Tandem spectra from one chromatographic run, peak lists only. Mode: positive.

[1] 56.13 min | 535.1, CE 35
Peak: 359.1 / 50
Peak: 360.2 / 54
Peak: 361.1 / 100

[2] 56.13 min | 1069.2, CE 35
Peak: 525.8 / 20
Peak: 627.5 / 23
Peak: 640.3 / 15
Peak: 717.0 / 17
Peak: 743.8 / 12
Peak: 787.5 / 7
Peak: 849.8 / 12
Peak: 891.0 / 34
Peak: 1031.1 / 100

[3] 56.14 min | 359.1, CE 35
Peak: 344.1 / 100
Peak: 345.1 / 10

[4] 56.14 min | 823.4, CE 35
Peak: 296.2 / 15
Peak: 359.2 / 14
Peak: 405.4 / 10
Peak: 415.5 / 6
Peak: 418.3 / 14
Peak: 443.5 / 8
Peak: 453.2 / 19
Peak: 483.3 / 17
Peak: 487.6 / 19
Peak: 488.5 / 9
Peak: 489.3 / 19
Peak: 518.4 / 10
Peak: 542.3 / 6
Peak: 603.6 / 15
Peak: 629.3 / 15
Peak: 660.9 / 12
Peak: 662.1 / 70
Peak: 663.0 / 45
Peak: 666.5 / 5
Peak: 703.4 / 11
Peak: 718.3 / 13
Peak: 731.2 / 11
Peak: 735.3 / 20
Peak: 737.2 / 14
Peak: 753.3 / 5
Peak: 762.0 / 7
Peak: 763.6 / 14
Peak: 764.4 / 6
Peak: 765.5 / 20
Peak: 776.5 / 21
Peak: 778.7 / 37
Peak: 780.2 / 5
Peak: 792.5 / 10
Peak: 793.4 / 16
Peak: 806.4 / 51
Peak: 807.3 / 100

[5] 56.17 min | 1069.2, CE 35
Peak: 357.9 / 43
Peak: 684.8 / 55
Peak: 700.7 / 32
Peak: 892.7 / 100
Peak: 948.7 / 82

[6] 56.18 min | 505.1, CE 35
Peak: 329.1 / 100

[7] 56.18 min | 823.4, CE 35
Peak: 291.0 / 25
Peak: 300.2 / 8
Peak: 311.3 / 22
Peak: 345.1 / 24
Peak: 424.2 / 13
Peak: 430.5 / 6
Peak: 437.0 / 9
Peak: 451.4 / 28
Peak: 488.3 / 49
Peak: 489.0 / 10
Peak: 513.3 / 7
Peak: 532.5 / 10
Peak: 564.4 / 14
Peak: 571.1 / 11
Peak: 590.4 / 22
Peak: 628.5 / 8
Peak: 631.1 / 10
Peak: 645.3 / 6
Peak: 649.4 / 85
Peak: 662.3 / 58
Peak: 663.4 / 23
Peak: 686.0 / 58
Peak: 704.4 / 50
Peak: 731.0 / 14
Peak: 761.2 / 67
Peak: 765.6 / 21
Peak: 778.3 / 21
Peak: 779.5 / 13
Peak: 791.3 / 22
Peak: 792.2 / 25
Peak: 793.5 / 48
Peak: 806.6 / 35
Peak: 807.3 / 100

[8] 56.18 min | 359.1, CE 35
Peak: 344.1 / 100
Peak: 345.1 / 11

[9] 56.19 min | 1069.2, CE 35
Peak: 309.4 / 50
Peak: 554.4 / 36
Peak: 715.2 / 64
Peak: 795.5 / 50
Peak: 809.4 / 43
Peak: 862.5 / 100
Peak: 890.5 / 71
Peak: 894.1 / 80
Peak: 1008.2 / 60
Peak: 1026.4 / 46
Peak: 1052.5 / 21

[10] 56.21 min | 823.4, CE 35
Peak: 260.9 / 4
Peak: 384.0 / 27
Peak: 391.3 / 16
Peak: 401.3 / 18
Peak: 483.2 / 14
Peak: 487.2 / 14
Peak: 487.9 / 6
Peak: 488.5 / 48
Peak: 489.5 / 9
Peak: 534.8 / 23
Peak: 541.6 / 8
Peak: 547.2 / 7
Peak: 577.1 / 9
Peak: 585.3 / 14
Peak: 600.4 / 4
Peak: 604.8 / 19
Peak: 613.0 / 16
Peak: 628.1 / 19
Peak: 634.6 / 4
Peak: 644.3 / 49
Peak: 649.3 / 27
Peak: 662.6 / 27
Peak: 668.3 / 17
Peak: 704.8 / 18
Peak: 727.7 / 20
Peak: 733.5 / 20
Peak: 748.0 / 4
Peak: 763.9 / 54
Peak: 765.2 / 46
Peak: 793.2 / 100
Peak: 807.1 / 56
Peak: 809.9 / 16

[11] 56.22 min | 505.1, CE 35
Peak: 329.1 / 100

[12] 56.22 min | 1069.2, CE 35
Peak: 371.2 / 48
Peak: 689.4 / 51
Peak: 815.9 / 15
Peak: 876.7 / 43
Peak: 893.9 / 75
Peak: 982.9 / 50
Peak: 1025.5 / 96
Peak: 1037.3 / 100
Peak: 1052.7 / 19

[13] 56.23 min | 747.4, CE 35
Peak: 305.2 / 4
Peak: 361.6 / 2
Peak: 377.3 / 3
Peak: 383.2 / 2
Peak: 405.4 / 12
Peak: 407.3 / 6
Peak: 411.3 / 2
Peak: 413.4 / 8
Peak: 423.2 / 15
Peak: 425.3 / 3
Peak: 441.3 / 8
Peak: 451.4 / 18
Peak: 469.2 / 18
Peak: 479.3 / 2
Peak: 486.9 / 6
Peak: 571.3 / 8
Peak: 576.4 / 2
Peak: 585.3 / 4
Peak: 607.2 / 5
Peak: 608.2 / 3
Peak: 627.1 / 3
Peak: 629.3 / 3
Peak: 653.4 / 2
Peak: 654.8 / 3
Peak: 671.2 / 4
Peak: 683.1 / 17
Peak: 696.9 / 3
Peak: 700.5 / 3
Peak: 701.2 / 100
Peak: 703.2 / 12
Peak: 710.5 / 2
Peak: 711.4 / 3
Peak: 714.8 / 34
Peak: 715.4 / 96
Peak: 728.5 / 16
Peak: 729.2 / 77

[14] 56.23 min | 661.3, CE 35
Peak: 460.2 / 7
Peak: 492.1 / 2
Peak: 504.3 / 100
Peak: 506.2 / 21
Peak: 520.1 / 4
Peak: 522.2 / 2
Peak: 538.1 / 7
Peak: 611.1 / 33
Peak: 625.4 / 2
Peak: 629.2 / 39
Peak: 643.1 / 69

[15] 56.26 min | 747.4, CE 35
Peak: 305.2 / 4
Peak: 377.3 / 3
Peak: 387.3 / 4
Peak: 389.4 / 2
Peak: 393.3 / 2
Peak: 395.3 / 5
Peak: 405.4 / 3
Peak: 407.2 / 3
Peak: 413.3 / 14
Peak: 423.3 / 20
Peak: 433.2 / 2
Peak: 441.1 / 8
Peak: 451.2 / 14
Peak: 469.3 / 8
Peak: 487.5 / 2
Peak: 497.2 / 4
Peak: 571.2 / 5
Peak: 576.3 / 2
Peak: 585.4 / 3
Peak: 598.9 / 6
Peak: 630.6 / 2
Peak: 661.2 / 2
Peak: 665.2 / 3
Peak: 671.3 / 9
Peak: 683.1 / 25
Peak: 697.1 / 6
Peak: 700.7 / 18
Peak: 701.3 / 94
Peak: 702.4 / 4
Peak: 703.3 / 9
Peak: 710.8 / 2
Peak: 714.6 / 17
Peak: 715.4 / 100
Peak: 729.1 / 100

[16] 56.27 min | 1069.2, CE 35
Peak: 454.4 / 29
Peak: 681.4 / 17
Peak: 862.5 / 17
Peak: 882.3 / 21
Peak: 892.4 / 10
Peak: 922.0 / 28
Peak: 946.5 / 12
Peak: 965.2 / 43
Peak: 1009.7 / 14
Peak: 1018.8 / 18
Peak: 1021.1 / 100
Peak: 1026.2 / 11
Peak: 1052.0 / 17

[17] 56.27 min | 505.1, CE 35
Peak: 329.1 / 100

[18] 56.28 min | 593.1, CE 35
Peak: 345.1 / 100
Peak: 549.1 / 7

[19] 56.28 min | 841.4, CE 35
Peak: 262.5 / 15
Peak: 299.4 / 28
Peak: 365.1 / 23
Peak: 412.5 / 34
Peak: 421.9 / 38
Peak: 424.4 / 47
Peak: 442.4 / 31
Peak: 470.2 / 55
Peak: 494.5 / 52
Peak: 585.8 / 18
Peak: 612.0 / 46
Peak: 621.1 / 42
Peak: 646.5 / 24
Peak: 664.4 / 37
Peak: 665.2 / 47
Peak: 685.5 / 100
Peak: 697.3 / 14
Peak: 777.1 / 71
Peak: 822.6 / 15
Peak: 823.4 / 57

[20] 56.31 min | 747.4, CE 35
Peak: 279.4 / 2
Peak: 377.2 / 2
Peak: 383.1 / 3
Peak: 405.4 / 3
Peak: 413.4 / 9
Peak: 423.4 / 14
Peak: 433.3 / 3
Peak: 441.4 / 6
Peak: 451.3 / 17
Peak: 469.3 / 11
Peak: 487.0 / 7
Peak: 496.9 / 3
Peak: 576.3 / 2
Peak: 581.6 / 3
Peak: 593.3 / 2
Peak: 599.2 / 3
Peak: 624.3 / 3
Peak: 655.4 / 4
Peak: 671.4 / 3
Peak: 673.1 / 4
Peak: 683.0 / 11
Peak: 701.2 / 100
Peak: 703.1 / 9
Peak: 710.1 / 7
Peak: 714.6 / 10
Peak: 715.3 / 56
Peak: 728.6 / 13
Peak: 729.2 / 80

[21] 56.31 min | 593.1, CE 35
Peak: 345.1 / 100
Peak: 549.1 / 7

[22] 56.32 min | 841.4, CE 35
Peak: 310.2 / 8
Peak: 411.0 / 13
Peak: 433.4 / 11
Peak: 469.4 / 100
Peak: 470.1 / 11
Peak: 486.6 / 13
Peak: 487.6 / 7
Peak: 505.3 / 10
Peak: 621.3 / 9
Peak: 641.3 / 17
Peak: 653.5 / 20
Peak: 685.1 / 26
Peak: 702.6 / 10
Peak: 730.3 / 25
Peak: 760.6 / 38
Peak: 778.9 / 14
Peak: 804.7 / 46
Peak: 841.6 / 23

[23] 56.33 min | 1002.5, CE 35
Peak: 395.5 / 22
Peak: 413.1 / 14
Peak: 469.3 / 33
Peak: 516.3 / 43
Peak: 615.6 / 14
Peak: 671.5 / 28
Peak: 747.2 / 24
Peak: 804.5 / 14
Peak: 826.8 / 31
Peak: 839.2 / 57
Peak: 881.2 / 26
Peak: 984.5 / 74
Peak: 990.5 / 100

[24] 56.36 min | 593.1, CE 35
Peak: 345.1 / 100
Peak: 549.2 / 7

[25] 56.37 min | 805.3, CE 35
Peak: 395.3 / 3
Peak: 441.3 / 3
Peak: 490.3 / 2
Peak: 611.2 / 47
Peak: 643.2 / 72
Peak: 737.2 / 2
Peak: 773.3 / 100

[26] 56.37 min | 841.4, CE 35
Peak: 387.7 / 100
Peak: 407.3 / 30
Peak: 414.2 / 65
Peak: 423.5 / 49
Peak: 469.1 / 23
Peak: 488.9 / 45
Peak: 572.3 / 69
Peak: 682.6 / 36
Peak: 701.0 / 18
Peak: 702.5 / 45
Peak: 780.5 / 25
Peak: 810.5 / 21
Peak: 822.6 / 37

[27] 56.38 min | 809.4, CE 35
Peak: 611.2 / 24
Peak: 645.5 / 49
Peak: 693.2 / 33
Peak: 751.4 / 100
Peak: 777.6 / 90
Peak: 809.3 / 24

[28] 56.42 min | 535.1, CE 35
Peak: 359.1 / 100

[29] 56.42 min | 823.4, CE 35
Peak: 359.2 / 23
Peak: 413.0 / 18
Peak: 517.3 / 26
Peak: 520.0 / 44
Peak: 569.8 / 26
Peak: 661.3 / 59
Peak: 699.8 / 28
Peak: 717.5 / 100

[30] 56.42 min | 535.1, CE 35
Peak: 359.1 / 65
Peak: 360.1 / 100

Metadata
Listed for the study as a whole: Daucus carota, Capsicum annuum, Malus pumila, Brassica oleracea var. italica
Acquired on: LTQ-FT (Thermo Fisher Scientific)
Run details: isolate: KDRI2022_SE62_KP013; organism: Spinacia oleracea; tissue: shoot
Dataset: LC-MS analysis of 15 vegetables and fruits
